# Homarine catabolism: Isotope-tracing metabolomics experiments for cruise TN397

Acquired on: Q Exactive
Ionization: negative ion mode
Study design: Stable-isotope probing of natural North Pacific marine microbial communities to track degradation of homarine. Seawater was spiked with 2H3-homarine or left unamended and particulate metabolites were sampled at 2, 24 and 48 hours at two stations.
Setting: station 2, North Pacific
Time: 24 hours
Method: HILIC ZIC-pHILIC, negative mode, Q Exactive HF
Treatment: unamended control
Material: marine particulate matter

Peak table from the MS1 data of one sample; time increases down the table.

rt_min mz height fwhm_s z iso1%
17.41 117.9276 1.8e5 6 - -
17.41 134.8936 9.1e4 13 - -
17.41 144.9745 3.8e4 19 - -
17.42 114.9329 8.0e4 13 - -
17.42 215.0094 4.0e4 7 - -
17.44 188.9538 4.3e4 15 - -
17.45 263.9117 3.8e4 10 - -
17.47 76.9901 4.1e5 18 - -
17.47 91.0209 2.2e5 161 - -
17.47 199.1699 4.4e4 22 - -
17.48 96.9589 4.3e5 21 - -
17.50 158.0156 3.9e4 29 - -
17.56 107.0490 3.9e4 36 - -
17.61 107.0239 4.1e4 11 - -
17.62 112.9361 2.0e5 15 - -
17.64 88.9869 3.9e4 7 - -
17.70 61.0271 8.3e4 37 - -
17.72 106.0399 4.9e5 5 - -
17.73 61.0173 3.8e5 5 - -
17.79 264.4125 4.5e4 7 - -
17.81 213.0735 8.4e4 15 - -
17.82 61.0358 9.7e4 52 - -
17.82 227.0575 4.8e4 17 - -
17.84 107.0352 2.0e5 7 - -
17.84 132.0557 1.1e5 7 - -
17.84 131.0349 6.1e4 8 - -
17.84 150.0664 4.4e4 8 - -
17.84 256.9465 4.2e4 146 - -
17.84 130.0399 3.8e4 7 - -
17.87 145.0510 7.7e4 15 - -
17.87 163.0617 5.4e4 8 - -
17.89 199.1698 4.2e4 31 - -
17.92 121.0509 4.6e4 7 - -
17.95 337.9063 3.8e4 11 - -
18.00 61.0174 2.7e5 14 - -
18.09 263.9117 4.2e4 15 - -
18.11 107.0352 2.2e5 4 - -
18.11 132.0557 1.0e5 7 - -
18.11 120.0556 8.9e4 5 - -
18.11 214.0806 7.3e4 51 - -
18.11 148.0507 5.8e4 7 - -
18.11 163.0617 4.7e4 9 - -
18.11 157.0507 4.1e4 19 - -
18.11 125.0344 3.9e4 6 - -
18.12 61.0039 6.5e4 48 - -
18.12 208.9495 5.0e4 82 - -
18.20 61.0013 2.5e5 11 - -
18.20 90.0086 4.8e4 20 - -
18.23 107.0352 2.8e5 5 - -
18.23 136.9390 2.0e5 4 - -
18.23 78.9177 1.4e5 4 - -
18.23 80.9156 1.3e5 5 - -
18.23 222.9296 4.7e4 51 - -
18.23 123.9010 3.9e4 18 - -
18.25 337.9060 4.3e4 11 - -
18.26 158.0157 3.8e4 50 - -
18.28 61.0174 3.2e5 13 - -
18.29 109.0396 3.3e5 91 - -
18.29 107.0351 1.7e5 4 - -
18.29 145.0508 7.4e4 8 - -
18.29 148.0507 6.1e4 8 - -
18.29 125.0345 4.2e4 6 - -
18.31 61.0366 5.3e4 7 - -
18.42 76.9901 3.9e5 39 - -
18.42 61.0175 3.2e5 7 - -
18.42 211.9118 4.0e4 13 - -
18.48 107.0352 2.5e5 6 - -
18.48 136.9390 2.0e5 6 - -
18.48 98.9547 1.5e5 4 - -
18.48 80.9157 1.3e5 7 - -
18.48 121.0508 1.1e5 7 - -
18.48 78.9177 1.1e5 7 - -
18.48 122.0349 7.3e4 21 - -
18.48 134.8936 6.6e4 7 - -
18.48 214.0777 5.2e4 7 - -
18.48 207.9528 4.2e4 60 - -
18.49 61.0010 3.4e5 7 - -
18.49 132.0557 1.0e5 10 - -
18.49 133.0509 5.7e4 11 - -
18.49 150.0664 5.3e4 13 - -
18.49 143.0704 4.6e4 63 - -
18.49 137.0346 4.5e4 43 - -
18.51 198.9557 3.8e4 18 - -
18.53 76.9901 4.0e5 31 - -
18.56 61.0175 3.2e5 7 - -
18.57 61.1153 1.8e5 63 - -
18.62 121.0396 4.2e4 18 - -
18.70 61.0367 7.3e4 15 - -
18.70 138.9309 6.3e4 4 - -
18.71 116.9274 3.7e5 9 - -
18.71 61.9981 9.5e4 54 - -
18.76 138.9312 1.7e5 11 - -
18.81 78.9578 1.3e5 12 - -
18.81 213.0734 7.4e4 6 - -
18.81 146.9201 5.0e4 9 - -
18.81 211.9117 4.4e4 12 - -
18.82 158.9245 4.2e5 12 - -
18.82 135.9441 2.0e5 175 - -
18.82 214.0806 7.8e4 61 - -
18.82 171.1383 5.0e4 28 - -
